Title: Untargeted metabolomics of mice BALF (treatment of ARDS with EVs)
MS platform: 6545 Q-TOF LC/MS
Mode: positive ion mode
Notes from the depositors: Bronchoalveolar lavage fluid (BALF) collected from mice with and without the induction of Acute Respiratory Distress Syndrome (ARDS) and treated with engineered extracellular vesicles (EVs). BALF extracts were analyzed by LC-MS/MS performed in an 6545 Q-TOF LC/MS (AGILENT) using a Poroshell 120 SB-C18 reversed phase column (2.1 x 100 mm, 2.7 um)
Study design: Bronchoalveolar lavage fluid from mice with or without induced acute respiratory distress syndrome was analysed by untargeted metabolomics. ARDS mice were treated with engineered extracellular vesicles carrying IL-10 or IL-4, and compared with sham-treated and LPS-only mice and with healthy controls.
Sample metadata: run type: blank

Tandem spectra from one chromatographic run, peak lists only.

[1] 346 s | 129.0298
<pre>
121.083|218
116.928|110
115.014|36
100.932|30
99.000|137
98.940|129
97.003|965
84.958|261
79.011|64
78.985|276
74.926|42
72.938|146
69.954|135
68.982|279
56.942|1000
</pre>

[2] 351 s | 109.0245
<pre>
109.026|63
102.054|23
92.991|39
89.017|69
84.960|119
81.031|119
79.011|494
77.027|23
76.998|1000
72.948|141
68.979|87
59.007|298
</pre>

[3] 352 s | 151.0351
<pre>
134.926|140
133.026|627
123.078|55
121.013|90
119.009|383
109.064|31
104.960|77
104.944|31
103.015|1000
101.009|379
100.930|183
94.040|52
91.057|100
88.997|269
88.965|46
86.962|592
86.953|514
85.062|33
84.957|95
81.068|92
73.002|73
69.014|21
68.982|944
68.002|113
56.942|97
55.934|171
</pre>

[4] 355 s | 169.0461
<pre>
141.004|43
137.020|88
133.024|160
132.900|21
127.075|26
126.987|34
121.090|23
119.009|1000
118.920|22
108.976|68
106.942|67
104.991|24
104.927|21
103.013|138
98.060|25
94.959|33
90.950|124
88.998|271
88.952|21
86.962|38
84.961|109
81.031|34
81.006|22
78.966|33
76.998|39
70.943|21
60.938|77
55.018|23
</pre>

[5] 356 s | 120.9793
<pre>
120.977|111
103.007|180
102.970|1000
93.012|133
91.034|33
88.967|270
88.954|200
84.960|856
70.980|38
64.976|27
61.040|123
</pre>

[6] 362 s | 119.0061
<pre>
104.965|23
101.008|91
100.929|44
88.998|115
86.963|48
84.959|41
68.982|1000
62.983|115
60.986|93
58.942|30
58.065|30
57.019|37
55.001|32
54.946|27
</pre>

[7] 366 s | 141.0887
<pre>
135.103|103
122.948|103
113.059|129
109.021|107
107.005|39
100.929|27
98.100|31
96.923|73
96.079|89
95.027|32
95.007|214
94.961|47
93.012|186
92.990|133
84.957|258
79.013|1000
76.929|132
67.052|37
</pre>

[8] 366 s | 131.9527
<pre>
127.928|99
121.951|50
117.945|148
115.968|258
115.101|28
115.075|333
113.937|140
103.955|453
102.929|147
102.017|110
101.938|453
101.007|1000
99.971|22
99.925|775
97.959|381
89.014|25
88.969|522
87.973|185
86.951|98
86.097|215
85.962|36
85.944|238
84.958|165
68.978|119
56.942|141
</pre>

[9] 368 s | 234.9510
<pre>
216.938|862
203.057|862
199.047|203
199.030|216
198.994|513
198.924|232
190.941|387
190.877|180
189.042|256
188.940|238
188.923|257
187.827|178
184.958|146
184.905|339
184.881|204
172.933|455
170.935|911
167.041|169
162.938|319
156.982|520
140.911|318
129.001|500
110.972|400
96.936|281
88.952|449
84.960|1000
61.038|646
56.964|421
</pre>

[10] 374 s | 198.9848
<pre>
198.984|1000
190.959|33
190.931|271
188.913|97
182.911|211
181.849|23
181.095|52
181.045|161
181.011|188
180.974|783
180.946|535
170.864|97
167.045|437
167.028|449
166.981|357
166.964|183
166.940|88
162.993|186
154.932|105
152.989|82
134.956|133
134.940|36
124.936|62
84.959|109
</pre>

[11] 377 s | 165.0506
<pre>
146.959|48
133.023|54
132.957|55
132.900|29
130.941|21
119.009|45
117.028|54
116.994|48
115.013|27
114.957|36
103.014|107
102.942|25
102.923|23
101.007|348
100.932|687
88.968|1000
88.005|29
87.017|34
86.952|513
74.952|24
72.936|31
68.982|333
56.942|406
55.934|29
</pre>

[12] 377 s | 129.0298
<pre>
102.967|53
100.951|113
100.934|144
98.969|115
97.004|1000
96.961|41
85.022|29
84.960|252
83.009|85
82.956|31
79.011|236
78.985|158
76.998|232
72.935|181
69.068|73
68.982|253
68.962|66
67.001|204
59.030|140
56.963|50
56.942|463
54.948|50
53.038|63
</pre>
